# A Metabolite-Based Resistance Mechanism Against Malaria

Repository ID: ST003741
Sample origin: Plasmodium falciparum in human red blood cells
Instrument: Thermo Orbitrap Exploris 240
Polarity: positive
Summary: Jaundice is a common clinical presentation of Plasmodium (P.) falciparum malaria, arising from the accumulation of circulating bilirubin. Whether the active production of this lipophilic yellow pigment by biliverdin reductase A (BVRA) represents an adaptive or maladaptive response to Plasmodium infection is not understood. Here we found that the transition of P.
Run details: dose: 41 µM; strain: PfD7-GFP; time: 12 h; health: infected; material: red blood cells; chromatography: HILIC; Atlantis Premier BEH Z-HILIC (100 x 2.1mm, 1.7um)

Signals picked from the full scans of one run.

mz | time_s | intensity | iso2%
842.4979 | 731 | 7.2e4 | -
757.1497 | 732 | 9.9e4 | -
846.8861 | 732 | 8.0e4 | -
73.7910 | 733 | 4.2e5 | -
574.0937 | 733 | 1.7e5 | -
841.6672 | 733 | 1.6e5 | -
891.1180 | 733 | 1.4e5 | -
841.7226 | 733 | 1.1e5 | -
130.0860 | 734 | 2.8e5 | -
796.8952 | 734 | 1.8e5 | -
759.3508 | 734 | 9.6e4 | -
84.0806 | 734 | 6.7e4 | -
664.1450 | 735 | 1.5e5 | -
73.9021 | 735 | 1.1e5 | -
796.7891 | 735 | 1.0e5 | -
841.6118 | 736 | 1.7e5 | -
757.4017 | 736 | 1.1e5 | -
797.0531 | 737 | 3.0e5 | -
890.9415 | 737 | 2.9e5 | -
890.9993 | 737 | 1.7e5 | -
383.1491 | 737 | 1.5e5 | -
840.2771 | 737 | 9.4e4 | -
759.4006 | 737 | 9.2e4 | -
657.3727 | 737 | 1.7e5 | -
256.1751 | 737 | 1.3e5 | -
172.0714 | 737 | 8.5e4 | -
692.0750 | 737 | 7.5e4 | -
843.4990 | 737 | 6.9e4 | -
891.8801 | 737 | 6.8e4 | -
168.0686 | 737 | 6.7e4 | -
332.5613 | 738 | 5.3e5 | -
73.9025 | 738 | 3.6e5 | -
335.0634 | 738 | 2.9e5 | -
228.1954 | 738 | 2.6e5 | -
841.1112 | 738 | 2.1e5 | -
292.0576 | 738 | 2.0e5 | -
170.1173 | 738 | 1.9e5 | -
891.0583 | 738 | 1.7e5 | -
683.0888 | 738 | 1.6e5 | -
184.0730 | 738 | 1.6e5 | -
797.3170 | 738 | 1.6e5 | -
375.1981 | 738 | 1.5e5 | -
764.0398 | 738 | 1.3e5 | -
188.1278 | 738 | 1.2e5 | -
656.8817 | 738 | 1.2e5 | -
287.0803 | 738 | 9.2e4 | -
542.0675 | 738 | 9.0e4 | -
840.3870 | 738 | 8.4e4 | -
147.0762 | 738 | 8.0e4 | -
798.4205 | 738 | 7.2e4 | -
796.3686 | 738 | 7.0e4 | -
166.0302 | 738 | 6.8e4 | -
890.7055 | 739 | 3.8e5 | -
239.1057 | 739 | 3.4e5 | -
890.5874 | 739 | 2.8e5 | -
757.2016 | 739 | 2.2e5 | -
136.0615 | 739 | 1.7e5 | -
757.2509 | 739 | 1.6e5 | -
841.0546 | 739 | 1.4e5 | -
757.4507 | 739 | 1.1e5 | -
840.4432 | 739 | 1.1e5 | -
425.1959 | 739 | 9.3e4 | -
799.5287 | 739 | 7.9e4 | -
148.0602 | 739 | 7.3e4 | -
763.0316 | 739 | 6.7e4 | -
586.3366 | 740 | 4.2e5 | -
306.1291 | 740 | 2.7e5 | -
247.0935 | 740 | 1.3e5 | -
757.3008 | 740 | 1.2e5 | -
889.8218 | 740 | 1.1e5 | -
893.3535 | 740 | 9.6e4 | -
720.0352 | 740 | 9.2e4 | 46
721.3826 | 740 | 7.8e4 | -
802.3127 | 740 | 7.1e4 | -
798.4732 | 740 | 6.9e4 | -
841.1666 | 741 | 3.5e5 | -
796.9475 | 741 | 2.1e5 | -
797.3697 | 741 | 2.1e5 | -
702.0717 | 741 | 1.5e5 | -
852.1382 | 741 | 1.1e5 | -
757.1002 | 741 | 9.3e4 | -
838.9425 | 741 | 9.2e4 | -
796.8420 | 741 | 8.5e4 | -
838.8312 | 741 | 7.6e4 | -
757.5517 | 741 | 6.8e4 | -
757.5019 | 742 | 1.3e5 | -
253.0815 | 742 | 1.2e5 | -
843.7222 | 742 | 8.6e4 | -
797.4221 | 742 | 8.2e4 | -
842.4988 | 742 | 8.2e4 | -
797.5793 | 742 | 7.3e4 | -
205.1543 | 743 | 1.5e5 | -
522.2019 | 743 | 1.0e5 | -
708.0792 | 743 | 9.1e4 | -
234.0870 | 744 | 1.1e5 | -
890.4107 | 744 | 8.3e4 | -
843.8351 | 744 | 7.5e4 | -
799.4745 | 744 | 6.9e4 | -
797.0003 | 745 | 2.6e5 | -
263.0522 | 745 | 1.0e5 | -
